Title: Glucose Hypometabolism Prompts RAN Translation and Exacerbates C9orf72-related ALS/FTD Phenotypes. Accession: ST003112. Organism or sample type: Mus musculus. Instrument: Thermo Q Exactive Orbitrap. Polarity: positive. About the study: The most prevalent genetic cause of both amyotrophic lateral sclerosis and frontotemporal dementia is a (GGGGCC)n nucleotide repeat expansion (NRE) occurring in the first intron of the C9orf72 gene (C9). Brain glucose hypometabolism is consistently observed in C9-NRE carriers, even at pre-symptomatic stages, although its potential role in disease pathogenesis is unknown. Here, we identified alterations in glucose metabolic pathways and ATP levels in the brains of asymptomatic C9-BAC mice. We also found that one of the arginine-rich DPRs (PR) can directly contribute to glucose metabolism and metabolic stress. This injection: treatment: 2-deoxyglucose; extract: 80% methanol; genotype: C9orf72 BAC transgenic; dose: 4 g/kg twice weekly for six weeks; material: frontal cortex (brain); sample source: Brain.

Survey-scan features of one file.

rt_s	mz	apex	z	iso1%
308	443.281	7.1e4	-	-
308	563.264	6.6e4	-	-
308	312.190	6.3e4	-	-
308	390.087	6.1e4	-	-
308	211.180	5.9e4	-	-
308	138.127	5.0e4	-	-
310	410.271	3.9e5	2	37
310	649.018	3.6e5	3	93
310	420.259	3.3e5	2	25
310	459.787	1.8e5	-	-
310	523.272	1.6e5	-	-
310	684.900	1.5e5	-	-
310	491.631	1.5e5	-	-
310	407.097	1.5e5	-	-
310	786.789	1.2e5	-	-
310	739.955	8.7e4	-	-
310	406.750	6.3e4	-	-
310	645.726	5.2e4	-	-
310	400.243	4.6e4	-	-
311	453.289	2.2e5	2	55
311	457.279	1.3e5	-	-
311	804.424	1.2e5	-	-
311	347.232	1.2e5	-	-
311	719.430	1.1e5	-	-
311	487.517	1.0e5	-	-
311	342.712	8.6e4	-	-
311	365.271	8.3e4	-	-
311	403.730	8.3e4	-	-
311	787.123	8.2e4	3	103
311	612.321	6.9e4	-	-
311	431.276	6.9e4	-	-
311	463.273	6.7e4	-	-
311	439.272	6.6e4	-	-
311	514.285	5.9e4	-	-
311	563.989	5.4e4	-	-
312	503.316	5.0e5	-	-
312	501.812	2.9e5	-	-
312	543.185	2.8e5	-	-
312	268.080	2.3e5	-	-
312	268.131	1.7e5	-	-
